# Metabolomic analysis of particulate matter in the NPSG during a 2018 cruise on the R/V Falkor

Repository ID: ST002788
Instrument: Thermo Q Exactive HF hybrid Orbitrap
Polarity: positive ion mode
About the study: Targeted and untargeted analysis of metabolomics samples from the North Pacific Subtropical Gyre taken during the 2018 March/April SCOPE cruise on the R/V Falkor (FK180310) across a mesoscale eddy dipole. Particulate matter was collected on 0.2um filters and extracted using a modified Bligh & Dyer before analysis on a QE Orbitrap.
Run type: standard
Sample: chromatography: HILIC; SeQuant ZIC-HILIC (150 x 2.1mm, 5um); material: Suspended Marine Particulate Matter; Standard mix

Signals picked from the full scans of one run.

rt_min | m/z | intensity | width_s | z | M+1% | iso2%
19.99 | 102.029 | 2.6e4 | 18 | - | - | -
19.99 | 311.966 | 2.1e4 | 8 | - | - | -
20.00 | 237.954 | 6.8e4 | 127 | - | - | -
20.00 | 215.972 | 3.0e4 | 12 | - | - | -
20.00 | 369.898 | 2.8e4 | 25 | - | - | -
20.00 | 145.028 | 2.8e4 | 12 | - | - | -
20.02 | 137.984 | 9.3e4 | 119 | - | - | -
20.02 | 220.920 | 7.8e4 | 79 | - | - | -
20.02 | 117.103 | 3.2e4 | 12 | - | - | -
20.02 | 172.097 | 2.8e4 | 17 | - | - | -
20.03 | 222.953 | 9.2e4 | 122 | - | - | -
20.03 | 121.973 | 5.4e4 | 59 | - | - | -
20.03 | 245.935 | 4.8e4 | 53 | - | - | -
20.03 | 199.133 | 3.6e4 | 138 | - | - | -
20.03 | 90.055 | 3.2e4 | 15 | - | - | -
20.03 | 92.071 | 3.1e4 | 22 | - | - | -
20.03 | 301.165 | 2.5e4 | 6 | - | - | -
20.03 | 141.139 | 2.3e4 | 7 | - | - | -
20.05 | 123.010 | 3.8e4 | 111 | - | - | -
20.05 | 324.202 | 3.4e4 | 63 | - | - | -
20.05 | 122.547 | 3.0e4 | 32 | - | - | -
20.05 | 345.916 | 2.8e4 | 12 | - | - | -
20.05 | 278.211 | 2.4e4 | 20 | - | - | -
20.06 | 284.927 | 9.8e4 | 50 | - | - | -
20.06 | 303.959 | 7.2e4 | 132 | - | - | -
20.06 | 122.970 | 5.9e4 | 19 | - | - | -
20.06 | 162.929 | 5.4e4 | 54 | - | - | -
20.06 | 285.928 | 3.3e4 | 25 | - | - | -
20.06 | 200.005 | 3.2e4 | 36 | - | - | -
20.08 | 195.974 | 9.2e4 | 138 | - | - | -
20.08 | 303.926 | 5.0e4 | 101 | - | - | -
20.08 | 274.165 | 3.7e4 | 73 | - | - | -
20.08 | 270.279 | 3.7e4 | 86 | - | - | -
20.08 | 286.924 | 3.5e4 | 18 | - | - | -
20.08 | 352.980 | 3.0e4 | 15 | - | - | -
20.08 | 169.134 | 2.8e4 | 6 | - | - | -
20.08 | 289.984 | 2.8e4 | 28 | - | - | -
20.11 | 238.951 | 7.1e4 | 115 | - | - | -
20.11 | 128.107 | 3.4e4 | 57 | - | - | -
20.11 | 165.012 | 3.3e4 | 37 | - | - | -
